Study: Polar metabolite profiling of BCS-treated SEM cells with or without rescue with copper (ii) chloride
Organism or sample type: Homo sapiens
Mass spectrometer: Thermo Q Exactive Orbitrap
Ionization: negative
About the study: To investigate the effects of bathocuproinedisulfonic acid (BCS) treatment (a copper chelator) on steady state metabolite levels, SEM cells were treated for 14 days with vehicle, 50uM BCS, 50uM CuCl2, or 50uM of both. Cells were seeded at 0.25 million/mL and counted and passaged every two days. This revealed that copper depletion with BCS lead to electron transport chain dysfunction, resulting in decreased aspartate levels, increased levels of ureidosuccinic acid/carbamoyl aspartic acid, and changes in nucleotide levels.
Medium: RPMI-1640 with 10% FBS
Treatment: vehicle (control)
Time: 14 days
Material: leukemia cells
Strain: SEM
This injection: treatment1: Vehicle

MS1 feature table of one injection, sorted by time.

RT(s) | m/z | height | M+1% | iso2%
513 | 133.087 | 1.1e5 | - | -
513 | 217.083 | 1.1e5 | - | -
513 | 100.986 | 1.0e5 | - | -
513 | 187.061 | 9.8e4 | - | -
514 | 341.036 | 1.2e5 | - | -
514 | 346.992 | 4.3e5 | - | -
514 | 185.082 | 2.6e5 | - | -
514 | 145.051 | 2.6e5 | - | -
514 | 113.024 | 2.6e5 | - | -
514 | 185.118 | 1.6e5 | - | -
514 | 144.111 | 1.2e5 | - | -
514 | 345.995 | 1.1e5 | - | -
514 | 281.051 | 1.0e5 | - | -
516 | 308.067 | 8.6e5 | - | -
516 | 336.062 | 7.2e5 | - | -
516 | 381.085 | 6.3e5 | 14 | -
516 | 411.096 | 6.1e5 | 16 | -
516 | 353.054 | 5.8e5 | 16 | -
516 | 345.067 | 5.5e5 | 10 | -
516 | 351.055 | 2.3e5 | - | -
516 | 380.089 | 2.2e5 | - | -
516 | 222.999 | 2.1e5 | - | -
516 | 367.069 | 2.0e5 | - | -
516 | 185.155 | 1.9e5 | - | -
516 | 163.062 | 1.6e5 | - | -
516 | 170.008 | 1.4e5 | - | -
516 | 173.046 | 1.3e5 | - | -
516 | 343.034 | 1.1e5 | - | -
516 | 405.067 | 1.0e5 | - | -
516 | 151.025 | 1.0e5 | - | -
517 | 269.014 | 1.3e6 | 8 | -
517 | 329.073 | 5.1e5 | - | -
517 | 157.087 | 4.0e5 | - | -
517 | 391.089 | 2.8e5 | 34 | -
517 | 163.113 | 2.7e5 | - | -
517 | 286.003 | 2.5e5 | - | -
517 | 352.058 | 2.0e5 | - | -
517 | 349.039 | 1.9e5 | - | -
517 | 375.052 | 1.8e5 | - | -
517 | 443.048 | 1.1e5 | - | -
517 | 223.046 | 9.5e4 | - | -
519 | 308.099 | 6.9e5 | 14 | -
519 | 369.085 | 1.6e6 | 19 | 4
519 | 383.081 | 2.0e5 | - | -
519 | 361.099 | 2.0e5 | - | -
519 | 582.995 | 1.9e5 | - | -
519 | 417.051 | 1.1e5 | - | -
520 | 231.062 | 8.3e5 | - | -
520 | 549.084 | 1.4e5 | - | -
520 | 453.021 | 1.1e5 | - | -
520 | 147.030 | 1.4e6 | - | -
520 | 354.074 | 6.9e5 | - | -
520 | 368.089 | 6.6e5 | - | -
520 | 541.099 | 6.6e5 | 15 | -
520 | 129.092 | 4.9e5 | - | -
520 | 258.985 | 3.4e5 | - | -
520 | 297.047 | 3.3e5 | - | -
520 | 338.903 | 2.9e5 | - | -
520 | 213.186 | 2.5e5 | - | -
520 | 249.171 | 2.2e5 | - | -
520 | 230.986 | 1.9e5 | - | -
520 | 125.024 | 1.8e5 | - | -
520 | 135.971 | 1.7e5 | - | -
520 | 366.989 | 1.2e5 | - | -
520 | 496.128 | 1.2e5 | - | -
520 | 265.164 | 1.2e5 | - | -
520 | 564.159 | 1.2e5 | - | -
520 | 604.978 | 1.1e5 | - | -
522 | 339.041 | 7.3e5 | - | -
522 | 397.110 | 2.0e5 | - | -
522 | 557.075 | 1.8e5 | - | -
522 | 261.149 | 1.8e5 | - | -
522 | 339.007 | 1.4e5 | - | -
522 | 339.154 | 9.6e4 | - | -
522 | 118.051 | 1.3e6 | - | -
522 | 451.022 | 1.0e6 | 21 | -
522 | 164.016 | 7.2e5 | - | -
522 | 166.074 | 7.1e5 | - | -
522 | 369.045 | 7.0e5 | - | -
522 | 191.037 | 5.8e5 | - | -
522 | 376.128 | 5.7e5 | - | -
522 | 527.103 | 3.6e5 | - | -
522 | 395.083 | 2.5e5 | - | -
522 | 238.978 | 1.6e5 | - | -
522 | 342.125 | 1.6e5 | - | -
522 | 403.110 | 1.5e5 | - | -
522 | 445.120 | 1.5e5 | - | -
522 | 269.248 | 1.4e5 | - | -
522 | 225.149 | 1.3e5 | - | -
522 | 526.107 | 1.2e5 | - | -
522 | 229.958 | 1.2e5 | - | -
523 | 340.060 | 1.8e5 | - | -
523 | 241.144 | 1.5e5 | - | -
523 | 543.068 | 1.2e5 | - | -
523 | 355.034 | 1.3e6 | 15 | -
523 | 519.104 | 3.9e5 | 35 | -
523 | 361.056 | 3.2e5 | - | -
523 | 84.770 | 3.2e5 | - | -
523 | 101.004 | 2.1e5 | - | -
523 | 220.147 | 1.5e5 | - | -
523 | 227.020 | 1.5e5 | - | -
523 | 291.036 | 1.3e5 | - | -
523 | 547.960 | 1.3e5 | - | -
523 | 371.043 | 1.2e5 | - | -
524 | 535.083 | 2.7e5 | 19 | -
525 | 123.061 | 6.5e5 | - | -
525 | 283.264 | 6.4e5 | - | -
525 | 193.035 | 3.9e5 | - | -
525 | 396.024 | 3.8e5 | - | -
525 | 229.987 | 2.3e5 | - | -
525 | 138.002 | 2.1e5 | - | -
525 | 366.970 | 1.9e5 | - | -
525 | 355.075 | 1.9e5 | - | -
525 | 418.008 | 1.5e5 | - | -
526 | 165.099 | 1.2e6 | - | -
526 | 187.022 | 1.1e6 | - | -
526 | 309.916 | 9.2e5 | 5 | -
526 | 423.147 | 4.2e5 | - | -
526 | 268.018 | 3.6e5 | - | -
526 | 338.099 | 3.1e5 | - | -
526 | 181.992 | 2.5e5 | - | -
526 | 593.942 | 2.2e5 | 47 | 25
526 | 371.019 | 1.9e5 | - | -
526 | 303.072 | 1.5e5 | - | -
526 | 370.048 | 1.5e5 | - | -
526 | 233.031 | 1.4e5 | - | -
526 | 513.109 | 1.2e5 | - | -
526 | 307.213 | 1.1e5 | - | -
526 | 365.995 | 1.1e5 | - | -
526 | 325.998 | 1.0e5 | - | -
526 | 548.955 | 9.5e4 | - | -
528 | 546.958 | 4.4e5 | - | -
528 | 193.014 | 4.3e5 | - | -
528 | 131.054 | 3.2e5 | - | -
528 | 610.176 | 3.2e5 | - | -
528 | 122.025 | 2.1e5 | - | -
528 | 277.145 | 2.0e5 | - | -
528 | 241.217 | 1.7e5 | - | -
528 | 365.072 | 1.1e5 | - | -
528 | 255.014 | 1.1e5 | - | -
528 | 403.052 | 1.0e5 | - | -
528 | 262.056 | 9.5e4 | - | -
529 | 212.002 | 3.7e5 | - | -
529 | 207.051 | 2.7e5 | - | -
529 | 127.040 | 2.3e5 | - | -
529 | 357.067 | 2.1e5 | - | -
529 | 303.036 | 1.6e5 | - | -
529 | 431.104 | 1.2e5 | - | -
529 | 309.082 | 9.5e4 | - | -
531 | 196.025 | 5.6e5 | - | -
531 | 255.992 | 5.1e5 | - | -
531 | 373.099 | 2.2e5 | - | -
531 | 201.982 | 1.9e5 | - | -
531 | 292.072 | 1.8e5 | - | -
531 | 157.051 | 1.8e5 | - | -
531 | 199.098 | 1.7e5 | - | -
531 | 281.249 | 1.7e5 | - | -
531 | 180.989 | 1.4e5 | - | -
531 | 227.020 | 1.0e5 | - | -
532 | 256.096 | 1.2e6 | 11 | -
532 | 411.096 | 3.8e5 | - | -
532 | 351.094 | 2.8e5 | - | -
532 | 242.080 | 2.8e5 | - | -
532 | 88.040 | 1.1e6 | - | -
532 | 197.022 | 1.0e6 | - | -
532 | 306.052 | 8.2e5 | - | -
532 | 381.085 | 7.9e5 | 15 | -
532 | 95.980 | 4.9e5 | - | -
532 | 226.049 | 2.9e5 | - | -
532 | 130.999 | 2.2e5 | - | -
532 | 170.008 | 2.1e5 | - | -
532 | 380.089 | 2.1e5 | - | -
532 | 379.050 | 1.8e5 | - | -
532 | 238.978 | 1.8e5 | - | -
532 | 397.079 | 1.6e5 | - | -
532 | 561.970 | 1.6e5 | 20 | -
532 | 439.090 | 1.6e5 | - | -
532 | 225.149 | 1.1e5 | - | -
533 | 419.064 | 6.8e5 | - | -
534 | 439.149 | 1.0e6 | 23 | -
534 | 92.047 | 5.4e5 | - | -
534 | 308.051 | 3.4e5 | - | -
534 | 335.061 | 3.0e5 | - | -
534 | 219.071 | 2.0e5 | - | -
534 | 138.015 | 1.9e5 | - | -
534 | 146.025 | 1.8e5 | - | -
534 | 418.068 | 1.8e5 | - | -
534 | 144.111 | 1.7e5 | - | -
534 | 163.062 | 1.6e5 | - | -
534 | 192.988 | 1.3e5 | - | -
534 | 179.056 | 1.1e5 | - | -
534 | 137.007 | 1.0e5 | - | -
534 | 337.095 | 1.0e5 | - | -
535 | 325.059 | 9.0e5 | - | -
535 | 381.111 | 4.6e5 | 14 | -
535 | 223.046 | 3.8e5 | - | -
535 | 179.035 | 1.9e5 | - | -
535 | 420.067 | 1.1e5 | - | -
535 | 153.092 | 1.1e5 | - | -
535 | 152.035 | 1.1e5 | - | -
